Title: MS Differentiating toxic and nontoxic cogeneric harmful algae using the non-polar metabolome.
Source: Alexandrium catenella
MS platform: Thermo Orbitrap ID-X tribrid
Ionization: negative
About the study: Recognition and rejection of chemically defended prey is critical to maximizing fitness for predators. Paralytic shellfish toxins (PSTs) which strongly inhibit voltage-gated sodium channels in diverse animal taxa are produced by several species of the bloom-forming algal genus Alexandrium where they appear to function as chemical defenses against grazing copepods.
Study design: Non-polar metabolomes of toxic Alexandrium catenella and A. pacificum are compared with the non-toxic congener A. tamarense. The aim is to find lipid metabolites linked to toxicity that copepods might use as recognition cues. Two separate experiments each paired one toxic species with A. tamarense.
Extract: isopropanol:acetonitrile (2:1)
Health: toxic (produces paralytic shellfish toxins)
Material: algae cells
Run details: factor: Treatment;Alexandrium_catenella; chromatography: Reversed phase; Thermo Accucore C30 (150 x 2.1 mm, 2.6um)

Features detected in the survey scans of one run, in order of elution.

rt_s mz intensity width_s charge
220 777.488 1.6e5 6 -
220 825.531 1.5e5 9 -
220 823.478 1.4e5 5 1
220 259.002 1.2e5 13 -
220 823.569 1.1e5 5 -
220 907.535 1.0e5 3 1
220 654.487 9.9e4 7 1
220 1327.689 9.5e4 4 1
220 619.019 9.2e4 14 -
220 683.485 8.4e4 7 -
221 299.099 3.2e5 12 -
221 345.104 1.8e5 9 -
221 723.465 1.3e5 4 1
221 283.001 8.5e4 9 -
221 702.503 8.2e4 17 -
221 917.545 8.0e4 4 -
222 958.612 2.1e5 6 1
222 693.429 9.1e4 3 -
222 817.436 4.2e5 4 1
222 703.458 2.3e5 4 1
222 821.483 2.0e5 6 1
222 770.498 1.9e5 4 1
222 897.589 1.7e5 4 1
222 913.498 1.7e5 4 1
222 746.469 1.4e5 3 -
222 806.498 1.4e5 6 1
222 847.569 1.3e5 7 1
222 1093.302 1.1e5 4 -
222 455.422 1.1e5 3 -
222 794.543 1.0e5 4 -
222 811.498 7.9e4 8 -
223 1023.621 1.3e5 14 -
223 863.600 1.2e5 4 1
223 276.992 8.9e4 13 -
223 562.447 8.8e4 8 -
223 1239.652 1.7e5 4 1
223 582.474 1.5e5 8 1
223 815.453 1.4e5 4 -
223 159.975 1.3e5 7 -
223 381.337 8.5e4 3 -
223 341.145 8.3e4 11 -
224 746.506 4.0e5 4 1
224 1081.501 1.1e5 4 1
224 991.604 8.9e4 3 -
224 861.498 8.6e4 4 1
224 933.539 8.2e4 4 1
224 315.007 8.1e4 4 -
224 806.562 2.0e5 4 -
224 715.500 1.2e5 4 1
224 982.663 1.2e5 5 -
224 226.995 1.1e5 17 -
224 608.246 9.8e4 4 -
225 1071.633 4.2e5 4 1
225 1005.610 1.4e5 10 -
225 242.987 1.0e5 9 -
225 1007.626 1.0e5 10 -
225 968.684 9.7e4 6 -
225 626.482 8.4e4 6 -
225 635.453 2.9e5 3 1
225 815.532 2.5e5 4 1
225 887.514 2.1e5 4 1
225 1009.611 2.0e5 4 1
225 906.632 1.9e5 3 1
225 293.176 1.8e5 8 -
225 842.579 1.7e5 6 1
225 720.486 1.7e5 4 -
225 809.498 1.1e5 4 1
225 1035.496 1.1e5 3 -
225 963.549 1.1e5 6 1
225 933.504 9.5e4 3 1
225 787.471 8.5e4 3 -
225 665.042 8.0e4 12 -
225 1043.561 7.6e4 3 -
226 794.488 3.6e5 3 1
226 1303.999 2.7e5 3 1
226 1566.093 2.7e5 3 1
226 714.491 2.3e5 3 -
226 949.567 2.1e5 3 1
226 670.482 1.8e5 3 1
226 1024.625 1.0e5 8 -
227 748.498 3.9e5 3 1
227 630.474 3.6e5 3 1
227 765.516 3.2e5 4 1
227 732.482 2.5e5 4 1
227 830.535 1.9e5 4 1
227 634.505 1.3e5 3 -
227 231.932 8.6e4 9 -
227 879.595 4.1e5 8 1
227 609.521 2.2e5 3 -
227 916.535 1.7e5 4 1
227 1031.635 1.3e5 4 1
227 698.461 1.3e5 2 -
228 1759.193 3.7e5 3 1
228 1097.649 3.2e5 4 1
228 1451.093 2.8e5 3 1
228 501.036 9.1e4 16 -
228 888.552 8.8e4 6 1
228 905.544 7.8e4 6 -
229 809.581 1.0e5 5 -
229 1714.187 9.3e4 7 -
229 1608.176 7.6e4 3 -
230 784.556 9.1e4 6 -
230 1635.169 9.1e4 4 -
230 881.602 8.6e4 5 -
230 610.524 7.7e4 9 -
230 784.574 2.0e5 4 1
230 837.652 1.3e5 5 -
230 851.624 1.2e5 5 -
231 719.495 4.7e5 6 1
231 1712.180 1.1e5 7 -
231 1519.086 1.0e5 6 1
231 785.559 9.3e4 4 1
232 794.562 2.0e5 8 -
232 811.465 1.2e5 3 -
232 847.521 1.1e5 4 -
232 849.609 1.1e5 7 -
232 716.487 9.7e4 4 -
232 538.449 9.6e4 5 1
232 1544.162 1.1e5 4 1
232 776.517 1.0e5 6 -
233 1545.097 1.7e5 5 1
233 1713.183 1.6e5 7 -
233 793.559 3.4e5 9 -
233 591.416 1.2e5 4 -
233 1772.226 8.1e4 3 1
234 926.620 9.9e4 4 1
234 731.505 9.7e4 7 -
234 746.542 9.1e4 6 -
234 639.495 4.3e5 4 1
234 772.558 2.9e5 4 1
234 1543.084 1.9e5 3 1
234 637.516 1.2e5 4 1
234 808.559 1.1e5 4 -
235 770.579 1.8e5 4 1
235 795.518 1.1e5 4 -
235 817.515 1.3e5 4 1
235 796.522 9.5e4 4 -
236 765.487 2.8e5 3 1
236 862.626 2.1e5 4 1
236 631.334 1.6e5 6 -
236 664.440 1.3e5 4 1
236 1043.560 1.1e5 6 1
236 501.036 9.2e4 19 -
237 669.450 3.9e5 11 1
237 788.545 3.0e5 4 1
237 1560.027 1.3e5 3 1
237 1615.128 1.2e5 3 1
237 843.412 9.1e4 2 -
237 811.478 4.6e5 4 1
237 795.527 3.5e5 5 1
237 793.514 2.2e5 4 -
237 1632.072 1.9e5 4 1
237 756.563 1.3e5 3 -
237 231.932 1.2e5 6 -
237 644.489 1.0e5 4 -
237 714.491 9.4e4 4 -
237 905.579 7.9e4 9 -
238 687.472 3.9e5 5 1
238 1123.664 3.8e5 4 1
238 1013.514 2.9e5 4 1
238 671.510 1.8e5 6 1
238 851.508 1.7e5 4 1
238 929.525 1.5e5 3 1
238 996.658 1.1e5 4 1
238 951.507 1.0e5 4 1
238 1780.145 9.4e4 4 1
238 765.488 2.5e5 3 1
238 1077.599 1.7e5 5 1
238 915.457 1.2e5 4 -
238 825.531 1.2e5 7 1
238 1001.514 9.2e4 7 -
238 999.582 8.2e4 4 -
238 1567.091 8.1e4 3 1
238 1023.621 8.0e4 13 -
238 463.023 7.9e4 6 -
238 513.020 7.7e4 5 -
239 933.575 1.0e5 6 1
239 977.601 7.8e4 7 1
239 697.526 2.3e5 5 1
239 1239.972 2.2e5 4 1
239 864.546 9.6e4 4 1
239 812.517 8.2e4 6 -
239 399.009 7.8e4 4 -
240 486.428 3.0e5 5 1
240 159.975 2.3e5 6 -
240 786.529 1.0e5 4 -
240 772.513 8.6e4 4 -
240 935.520 8.4e4 5 -
240 883.848 3.7e5 4 1
240 970.509 1.2e5 7 -
240 1035.627 1.2e5 4 1
240 712.492 1.1e5 4 -
240 966.668 1.1e5 8 -
240 769.547 1.0e5 4 -
241 889.530 2.9e5 4 1
241 623.536 2.7e5 5 1
241 811.514 2.2e5 4 -
241 691.490 1.3e5 6 1
241 581.420 8.2e4 5 -
242 719.466 1.5e5 8 1
242 949.570 1.3e5 4 1
242 816.564 1.1e5 2 -
242 909.535 9.9e4 4 1
242 351.008 9.3e4 3 -
242 914.598 8.6e4 4 -
242 156.981 8.4e4 9 -
242 1034.525 7.9e4 4 1
242 350.988 7.7e4 11 -
242 850.569 2.6e5 4 1
242 889.578 1.4e5 3 1
242 773.533 1.2e5 4 -
242 649.449 8.6e4 4 -
243 792.286 8.3e4 3 -
243 291.008 1.7e5 7 -
243 1173.762 1.1e5 5 1
243 602.479 9.0e4 4 -
243 401.005 8.8e4 17 -
243 988.710 8.4e4 4 1
243 931.582 7.9e4 4 -
244 875.562 9.2e4 3 -
244 1221.783 1.4e5 4 1
245 796.594 2.1e5 6 1
245 586.483 1.8e5 3 -
245 173.436 9.8e4 7 -
245 700.477 2.4e5 8 -
245 882.559 2.1e5 5 1
245 431.016 7.7e4 9 -
246 1588.036 4.6e5 3 1
246 689.488 2.6e5 5 1
246 674.476 2.5e5 6 -
246 797.516 2.1e5 4 -
246 1048.504 1.3e5 4 1
246 760.520 1.1e5 3 -
246 841.512 7.9e4 2 -
247 1015.529 4.0e5 3 1
247 495.454 2.2e5 4 -
247 1381.007 2.1e5 3 1
247 731.489 1.5e5 4 -
247 1610.018 1.3e5 4 1
247 668.530 7.9e4 3 -
247 199.805 3.3e5 4 -
247 172.830 2.6e5 4 -
247 1009.591 2.2e5 3 1
247 168.836 2.1e5 5 -
247 963.603 2.1e5 6 1
247 935.554 2.1e5 4 1
247 873.537 1.9e5 4 1
247 1000.537 1.7e5 6 -
247 732.494 1.4e5 4 1
247 651.531 1.4e5 5 1
247 816.564 1.2e5 9 -
247 1448.034 1.2e5 4 1
247 969.524 1.1e5 7 -
247 667.527 1.0e5 6 -
247 661.468 1.0e5 3 -
247 172.832 1.0e5 4 -
247 201.802 9.0e4 4 -
247 933.575 8.6e4 3 -
247 224.996 8.5e4 6 -
247 244.986 8.1e4 36 -
248 759.518 3.3e5 5 -
248 775.497 2.5e5 4 1
248 929.490 1.7e5 6 -
248 649.480 1.3e5 5 -
248 200.859 1.3e5 6 -
248 937.587 1.2e5 8 1
248 1151.956 1.0e5 2 -
248 675.480 1.0e5 5 -
248 174.829 9.1e4 4 -
248 701.481 8.9e4 6 -
248 367.003 7.7e4 8 -
248 449.007 7.6e4 8 -
248 600.440 1.0e5 4 -
248 995.632 9.9e4 4 1
248 889.529 9.3e4 4 -
249 814.525 2.2e5 5 -
249 746.467 2.2e5 7 -
249 1571.055 1.9e5 3 1
249 817.548 1.4e5 3 -
249 356.998 7.8e4 6 -
249 938.531 1.8e5 4 1
249 999.534 1.6e5 6 -
249 1600.080 1.5e5 4 1
249 887.517 1.1e5 6 1
249 678.456 8.6e4 4 -
249 627.028 8.3e4 18 -
250 890.525 3.5e5 4 1
250 892.541 2.9e5 4 1
250 936.515 2.1e5 5 1
250 812.509 1.6e5 4 1
250 825.546 1.6e5 3 -
250 776.532 1.4e5 4 1
251 728.507 1.9e5 6 1
251 1125.714 1.6e5 5 1
253 861.560 2.1e5 7 1
253 915.546 9.4e4 3 -
253 218.989 8.5e4 14 -
253 961.611 4.6e5 4 1
253 800.545 3.3e5 4 1
253 764.567 1.9e5 2 1
253 952.546 1.2e5 4 1
253 714.544 1.1e5 4 1
253 583.414 1.1e5 4 -
253 173.436 9.8e4 7 -
254 724.573 4.1e5 5 1
254 838.551 1.8e5 4 1
254 906.556 1.8e5 4 1
254 924.552 1.2e5 4 1
254 870.592 8.6e4 5 1
254 792.561 2.8e5 4 1
254 620.489 2.4e5 4 1
254 946.549 1.2e5 6 1
254 1050.520 1.2e5 5 1
254 1178.831 9.9e4 3 -
254 823.499 9.1e4 9 -
254 593.082 8.7e4 4 -
254 533.006 8.0e4 17 -
254 319.001 8.0e4 3 -
255 908.611 1.7e5 4 1
255 688.477 1.2e5 4 1
255 734.467 8.7e4 3 -
255 832.616 3.0e5 4 1
255 609.484 1.7e5 5 1
255 846.610 1.7e5 4 1
255 917.544 1.6e5 6 1
255 711.484 1.3e5 9 1
255 758.579 1.0e5 4 1
256 675.465 2.4e5 4 1
256 810.538 1.2e5 4 -
256 743.452 1.2e5 5 -
256 819.484 9.2e4 3 -
256 814.532 9.2e4 4 -
256 677.472 8.1e4 3 -
256 600.499 2.8e5 2 1
256 787.514 2.4e5 5 -
256 751.496 2.3e5 5 1
256 911.520 2.3e5 6 1
256 828.621 1.4e5 5 1
256 610.505 9.3e4 7 -
256 933.518 8.8e4 4 -
257 1355.720 2.2e5 5 1
257 821.467 1.2e5 4 1
257 789.510 7.7e4 4 -
258 383.353 2.1e5 13 -
258 807.546 1.8e5 4 -
258 949.620 1.4e5 6 1
258 849.514 1.3e5 10 1
258 689.495 1.3e5 4 -
258 857.594 9.2e4 16 1
258 997.647 4.5e5 5 1
258 922.551 4.2e5 5 1
258 968.541 2.1e5 4 1
258 844.535 1.6e5 4 -
258 874.530 1.1e5 4 1
258 1241.725 8.5e4 3 1
259 663.495 1.9e5 5 -
259 1003.652 9.6e4 5 1
259 521.470 9.1e4 8 -
259 688.492 3.5e5 5 -
259 806.543 3.2e5 4 -
259 681.542 1.3e5 7 1
259 866.564 1.0e5 5 -
259 369.035 8.9e4 28 -
259 666.456 8.5e4 6 -
259 641.024 8.0e4 8 -
259 236.996 7.7e4 47 -
259 531.027 7.6e4 75 -
260 611.452 1.3e5 7 -
260 813.492 1.2e5 10 1
260 758.488 8.0e4 4 -
260 866.600 7.9e4 4 1
260 756.535 7.9e4 4 -
260 767.504 2.1e5 4 1
260 699.516 2.0e5 4 1
260 226.995 1.3e5 29 -
260 273.017 9.0e4 36 -
260 891.545 8.5e4 4 -
261 401.005 7.9e4 29 -
261 633.485 2.2e5 4 -
261 755.532 1.3e5 6 -
261 593.082 9.1e4 6 -
261 449.023 8.2e4 23 -
261 714.508 7.7e4 4 -
262 933.539 4.1e5 4 1
262 525.454 1.1e5 5 -
262 341.145 8.7e4 23 -
262 1000.537 8.0e4 12 -
262 683.032 7.8e4 9 -
263 871.482 4.3e5 4 1
263 852.585 2.9e5 4 1
263 743.532 1.8e5 4 1
263 869.500 1.8e5 3 1
263 212.911 1.3e5 12 -
263 248.961 1.3e5 7 -
263 839.510 1.0e5 4 -
263 920.572 8.9e4 2 -
263 916.583 3.5e5 4 1
263 483.454 8.7e4 4 -
263 774.496 7.8e4 2 -
264 299.099 3.9e5 18 -
